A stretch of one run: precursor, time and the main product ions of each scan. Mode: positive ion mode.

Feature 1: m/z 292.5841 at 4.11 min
- 40-100%: 251.0683
- 10-40%: 269.0783 252.0718

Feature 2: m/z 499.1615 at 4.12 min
- 40-100%: 259.0961
- 10-40%: 371.1030 273.0799 269.0801 268.1018 267.0917 251.0712 245.1224 243.1041 229.0908

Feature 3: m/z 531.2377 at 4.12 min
- 40-100%: 259.0991
- 10-40%: 305.0806 303.1954 301.1834 267.0389 261.0451 251.0712 245.1189 229.0872 163.1489

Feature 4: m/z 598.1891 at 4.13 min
- 40-100%: 476.1390 370.1114 369.1071 345.2413 243.1743 229.0884
- 10-40%: 484.6538 378.1137 337.0981 213.0526

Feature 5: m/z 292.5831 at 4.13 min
- 40-100%: 251.0680
- 10-40%: 269.0772 252.0699

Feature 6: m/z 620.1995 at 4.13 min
- 40-100%: 394.1401 393.2977 393.1265 386.1096 361.2187 281.0761 239.0923 228.0748
- 10-40%: 392.1431 282.0814

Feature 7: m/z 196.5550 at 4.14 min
- 40-100%: 170.0417 161.0350 152.0302
- 10-40%: 193.0572 182.0536 180.0491 179.0488 143.0255 128.0636
- 0-10%: 129.0682

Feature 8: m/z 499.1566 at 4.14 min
- 40-100%: 259.0947
- 10-40%: 384.1249 380.1129 371.1051 268.0993 267.0956 252.0702 251.0665 229.0849 217.0524

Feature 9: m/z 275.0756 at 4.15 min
- 40-100%: 275.0752 273.0756 266.0628 264.0723 257.0591
- 10-40%: 259.0952 219.8503 183.0739 175.0286 165.0593

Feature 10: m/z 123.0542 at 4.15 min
- 40-100%: 123.0537
- 10-40%: 116.9638 113.9640 109.9428 109.0289 105.0271 88.0239 79.0522
- 0-10%: 81.0679

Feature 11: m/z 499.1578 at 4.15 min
- 40-100%: 259.0935 243.1020
- 10-40%: 275.0760 268.1022 267.0938 260.1020 251.0681 244.1087 227.0681 175.0442

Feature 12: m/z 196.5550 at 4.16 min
- 40-100%: 170.0415
- 10-40%: 182.0524 179.0461 161.0394 155.0837 152.0322 143.0271 134.0209
- 0-10%: 193.0598 169.0642

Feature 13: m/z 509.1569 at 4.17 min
- 40-100%: 281.0790 251.0680
- 10-40%: 299.0895 282.0848 269.0790 265.0829
- 0-10%: 300.0930 266.0791 252.0706

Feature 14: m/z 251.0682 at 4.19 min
- 40-100%: 251.0681
- 0-10%: 203.0261 195.0670 191.0272 182.0800 177.1228 159.0725 135.0732 123.0421 120.0415

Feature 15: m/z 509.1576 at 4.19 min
- 40-100%: 281.0776 251.0681
- 10-40%: 299.0897 282.0826 265.0848 252.0717
- 0-10%: 300.0944 269.0761 267.0999 266.0826

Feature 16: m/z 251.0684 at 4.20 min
- 40-100%: 251.0685
- 0-10%: 235.1754 230.0904 195.0623 147.0496 137.0590 123.0851 123.0462 118.0457 107.0892

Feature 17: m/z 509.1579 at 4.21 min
- 40-100%: 281.0798 251.0678
- 10-40%: 299.0883 282.0804 269.0790 265.0843 252.0706
- 0-10%: 300.0894 266.0861

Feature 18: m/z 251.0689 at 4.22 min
- 40-100%: 251.0683
- 0-10%: 235.0885 222.2757 201.8662 195.1219 195.0570 190.1117 170.0451 139.0752 84.0456

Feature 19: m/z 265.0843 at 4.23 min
- 40-100%: 265.0864
- 10-40%: 241.1050 225.8114 203.9990 200.0646 177.0410 161.1378
- 0-10%: 243.0589 180.0656 118.0291

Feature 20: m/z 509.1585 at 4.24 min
- 40-100%: 281.0799 251.0693
- 10-40%: 299.0894 282.0839 269.0811 265.0855 252.0699
- 0-10%: 267.1010

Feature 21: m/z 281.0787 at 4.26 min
- 40-100%: 281.0802
- 0-10%: 270.0897 258.0804 229.0893 216.9972 203.1799 201.1679 168.0535 123.0788 113.0979

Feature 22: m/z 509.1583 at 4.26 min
- 40-100%: 281.0797 251.0679
- 10-40%: 299.0884 282.0838 265.0828 252.0717
- 0-10%: 269.0781 267.1009 266.0860

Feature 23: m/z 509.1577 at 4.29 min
- 40-100%: 281.0792 251.0692
- 10-40%: 299.0892 282.0822 269.0784 265.0844 252.0713
- 0-10%: 300.0949 267.0994 266.0838

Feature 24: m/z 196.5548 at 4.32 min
- 40-100%: 179.0470 170.0408 161.0347
- 10-40%: 193.0564 182.0484 155.0847 152.0313 143.0262 134.0172 128.0631

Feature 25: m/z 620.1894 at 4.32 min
- 40-100%: 506.1524 413.1242 401.1064 386.1122 379.1184 345.2494 291.0868 237.0886 227.9866 81.0338

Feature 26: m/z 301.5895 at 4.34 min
- 40-100%: 290.0823 281.0733 163.0740
- 10-40%: 286.0765 272.0695 229.0774 195.1035 192.0094 173.0620 135.0797

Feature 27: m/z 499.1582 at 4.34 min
- 40-100%: 259.0967
- 10-40%: 386.1110 380.1139 371.1035 268.1024 267.1026 253.0797 252.0703 251.0615 229.0852

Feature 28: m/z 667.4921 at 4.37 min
- 40-100%: 345.2427 243.1708 81.0310
- 10-40%: 417.1273 349.1324 346.2385 244.1741 133.0986
- 0-10%: 306.1063 125.0583

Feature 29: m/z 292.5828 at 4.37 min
- 40-100%: 251.0676
- 10-40%: 269.0793 252.0738
- 0-10%: 229.0867

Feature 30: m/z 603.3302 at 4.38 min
- 40-100%: 349.1414 345.2411
- 10-40%: 386.1095 346.2427 281.0789 243.1735 125.0566 81.0323
- 0-10%: 491.1548 183.0999

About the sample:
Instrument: maXis 4G
Run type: blank
Method: maXis 4G LC-MS
Title: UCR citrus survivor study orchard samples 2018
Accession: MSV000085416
